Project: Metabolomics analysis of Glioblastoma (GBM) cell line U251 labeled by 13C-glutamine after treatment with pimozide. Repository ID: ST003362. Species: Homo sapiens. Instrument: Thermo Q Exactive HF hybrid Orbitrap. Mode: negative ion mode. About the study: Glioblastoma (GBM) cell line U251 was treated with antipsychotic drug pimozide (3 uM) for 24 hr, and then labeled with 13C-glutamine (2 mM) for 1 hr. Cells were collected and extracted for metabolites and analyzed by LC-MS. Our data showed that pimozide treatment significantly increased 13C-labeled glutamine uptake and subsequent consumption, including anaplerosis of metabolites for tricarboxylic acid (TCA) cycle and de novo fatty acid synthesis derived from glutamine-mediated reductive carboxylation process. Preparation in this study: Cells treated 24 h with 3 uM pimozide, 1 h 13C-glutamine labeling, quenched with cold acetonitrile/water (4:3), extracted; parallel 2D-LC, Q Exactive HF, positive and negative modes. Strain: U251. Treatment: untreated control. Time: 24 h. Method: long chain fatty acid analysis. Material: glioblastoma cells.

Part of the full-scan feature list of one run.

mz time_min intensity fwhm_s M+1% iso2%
713.400 10.90 2.1e5 2 36 -
615.049 10.90 5.8e4 4 - -
546.282 10.91 9.9e4 5 - -
637.014 10.91 6.2e4 2 - -
729.056 10.91 5.1e4 2 - -
481.258 10.91 3.1e5 3 - -
488.082 10.91 1.0e5 3 43 -
566.161 10.91 8.3e4 3 37 -
534.156 10.91 7.7e4 3 - -
470.160 10.91 5.4e4 2 - -
456.144 10.91 7.2e4 2 25 -
188.972 10.92 6.9e4 27 - -
404.151 10.92 9.2e4 6 - -
482.260 10.92 8.2e4 3 - -
711.024 10.92 5.6e4 11 - -
584.154 10.92 5.2e4 2 - -
613.026 10.92 5.1e4 3 - -
291.160 10.92 1.7e5 3 - -
651.026 10.93 9.6e4 81 - -
607.290 10.93 2.5e5 3 - -
645.305 10.93 1.1e5 3 - -
377.291 10.93 5.9e4 3 - -
561.270 10.94 1.1e5 3 38 -
515.266 10.94 8.0e4 3 - -
391.307 10.94 7.1e4 3 - -
634.334 10.94 1.5e5 3 32 -
639.281 10.94 8.5e4 3 - -
608.293 10.94 8.4e4 3 - -
575.286 10.94 7.3e4 3 23 -
605.366 10.95 1.7e5 3 - -
375.276 10.95 6.5e4 3 - -
437.026 10.95 5.1e4 6 - -
648.350 10.95 2.6e5 3 35 -
662.367 10.95 1.1e5 3 - -
556.319 10.95 9.3e4 3 32 34
709.048 10.95 4.9e4 13 - -
638.278 10.95 2.2e5 3 - -
506.325 10.95 7.3e4 3 - -
610.375 10.95 6.7e4 3 - -
389.290 10.95 5.6e4 2 - -
563.347 10.95 2.1e5 3 29 -
581.022 10.95 6.4e4 17 - -
664.384 10.95 4.9e4 10 - -
527.297 10.96 1.6e5 3 - -
616.327 10.97 2.2e5 3 37 -
630.343 10.97 1.5e5 3 37 -
438.300 10.97 2.0e5 3 26 -
584.357 10.97 6.7e4 3 - -
650.368 10.97 6.7e4 21 - -
518.250 10.97 1.9e5 4 27 -
270.216 10.97 1.2e5 4 - -
596.195 10.97 5.9e4 4 35 -
285.244 10.97 9.1e4 15 - -
433.141 10.98 5.6e4 2 - -
436.285 10.98 1.6e5 3 - -
597.306 10.99 7.7e4 3 - -
422.328 10.99 2.3e5 3 27 -
436.344 10.99 2.3e5 3 31 -
293.213 10.99 9.4e4 4 - -
450.360 10.99 9.3e4 3 28 -
360.222 11.00 6.7e4 3 - -
291.200 11.00 1.3e5 7 20 -
461.328 11.00 1.2e5 3 33 -
340.250 11.00 1.8e5 3 23 -
475.344 11.00 1.1e5 3 34 -
524.339 11.00 8.3e4 2 46 -
538.351 11.01 6.5e4 5 34 -
614.350 11.01 9.1e4 3 - -
628.365 11.01 6.0e4 3 40 -
329.156 11.01 7.9e4 3 - -
351.221 11.02 5.1e4 4 - -
337.203 11.02 9.5e4 3 24 -
529.362 11.02 7.6e4 3 - -
325.238 11.02 7.2e4 4 - -
467.334 11.02 5.8e4 3 - -
523.353 11.02 3.3e5 3 26 -
598.282 11.02 3.0e5 3 38 -
594.340 11.02 2.4e5 5 28 -
267.197 11.02 2.0e5 3 21 -
516.321 11.02 1.2e5 3 27 34
383.208 11.02 1.1e5 3 - -
570.379 11.02 1.0e5 3 - -
686.391 11.02 5.2e4 3 - -
466.330 11.03 2.1e5 3 - -
622.372 11.03 1.4e5 3 33 -
693.031 11.03 7.3e4 64 - -
653.294 11.03 1.1e5 4 - -
639.278 11.03 1.1e5 4 - -
385.260 11.03 1.1e5 3 - -
755.081 11.03 1.0e5 3 46 -
543.338 11.03 7.8e4 3 - -
574.297 11.03 6.8e4 3 - -
676.344 11.03 5.5e4 3 - -
741.060 11.03 2.1e5 3 - -
758.050 11.03 6.8e4 3 - -
743.060 11.03 6.2e4 3 - -
645.036 11.03 5.5e4 20 - -
759.048 11.04 5.9e4 5 - -
343.171 11.04 2.9e5 3 31 -
671.215 11.04 9.0e4 4 - -
742.063 11.04 8.7e4 3 - -
481.300 11.04 7.9e4 4 35 -
677.044 11.04 6.2e4 17 - -
652.384 11.04 5.0e4 13 - -
657.049 11.04 4.9e4 11 - -
620.295 11.04 8.7e4 6 - -
555.007 11.04 6.1e4 10 - -
765.580 11.04 6.0e4 2 46 -
352.211 11.06 1.5e5 3 - -
295.227 11.06 1.0e5 7 - -
378.232 11.06 1.5e5 3 - -
291.161 11.06 1.4e5 5 - -
596.295 11.06 8.4e4 4 - -
519.150 11.06 7.6e4 21 - -
384.149 11.06 6.9e4 3 38 -
404.248 11.06 6.5e4 3 - -
647.011 11.06 5.1e4 15 - -
366.227 11.07 8.8e4 3 - -
590.348 11.07 2.7e5 3 34 -
367.213 11.07 2.6e5 3 23 -
595.291 11.07 2.4e5 4 - -
604.363 11.07 1.9e5 3 35 -
355.287 11.07 7.2e4 7 - -
311.223 11.08 5.9e4 9 - -
265.181 11.08 2.1e5 3 20 -
281.157 11.08 1.4e5 4 17 -
383.281 11.08 1.1e5 8 - -
221.192 11.08 6.0e4 3 - -
597.306 11.08 1.2e5 4 - -
347.152 11.09 8.3e4 3 - -
223.171 11.09 1.8e5 4 - -
361.206 11.09 1.3e5 3 21 -
377.162 11.10 6.6e4 4 - -
244.200 11.10 9.8e4 3 - -
578.347 11.11 5.9e4 3 - -
576.202 11.11 5.0e4 3 - -
613.033 11.11 5.3e4 10 - -
681.023 11.12 5.0e4 14 - -
504.271 11.12 2.7e5 3 28 -
535.349 11.12 2.4e5 4 - -
536.209 11.12 1.9e5 3 - -
518.288 11.12 1.8e5 3 28 -
340.250 11.12 1.2e5 4 - -
537.211 11.13 6.8e4 3 - -
536.353 11.13 7.0e4 3 - -
552.352 11.13 6.7e4 3 40 -
507.273 11.13 2.5e5 4 - -
404.151 11.13 1.5e5 4 25 -
424.344 11.13 1.5e5 3 - -
522.337 11.13 9.7e4 4 - -
609.363 11.13 5.8e4 3 - -
399.276 11.13 5.3e4 5 - -
348.112 11.14 5.9e4 3 - -
631.021 11.14 5.5e4 7 - -
250.145 11.14 1.1e5 3 - -
608.358 11.14 1.7e5 3 - -
508.276 11.14 8.3e4 3 - -
347.109 11.15 2.3e5 3 - -
621.306 11.15 1.6e5 4 43 -
662.360 11.15 8.5e4 3 - -
407.302 11.15 7.0e4 2 - -
565.050 11.15 5.2e4 5 - -
389.180 11.15 7.4e4 3 - -
635.338 11.15 6.6e4 2 - -
393.287 11.15 6.1e4 2 - -
583.377 11.15 5.5e4 2 - -
615.049 11.16 5.5e4 10 - -
679.018 11.16 5.3e4 18 - -
669.013 11.16 8.2e4 33 - -
579.223 11.16 7.6e4 3 - -
561.301 11.16 6.3e4 3 - -
235.171 11.16 1.2e5 3 - -
293.212 11.16 1.1e5 3 - -
643.033 11.16 5.5e4 30 - -
701.021 11.17 7.5e4 17 - -
546.281 11.17 2.7e5 3 25 -
578.220 11.17 2.0e5 3 - -
663.029 11.17 6.4e4 10 - -
697.047 11.17 5.8e4 2 - -
560.298 11.17 1.9e5 3 - -
592.323 11.17 7.7e4 5 - -
464.316 11.17 7.6e4 4 - -
570.285 11.18 2.0e5 4 - -
606.339 11.18 1.1e5 5 35 -
664.385 11.18 6.0e4 10 - -
594.282 11.18 5.2e4 2 - -
596.265 11.18 8.7e4 5 - -
647.057 11.18 5.7e4 6 - -
544.266 11.19 9.5e4 3 28 -
200.174 11.19 8.3e4 5 - -
319.195 11.19 5.8e4 3 - -
609.304 11.19 5.2e4 2 - -
620.358 11.20 7.0e4 7 - -
377.291 11.20 5.7e4 2 - -
416.339 11.20 5.3e4 2 - -
636.391 11.20 2.5e5 2 32 -
711.024 11.20 6.0e4 15 - -
440.998 11.21 4.9e4 1 - -
695.033 11.21 6.6e4 47 - -
555.008 11.21 5.0e4 18 - -
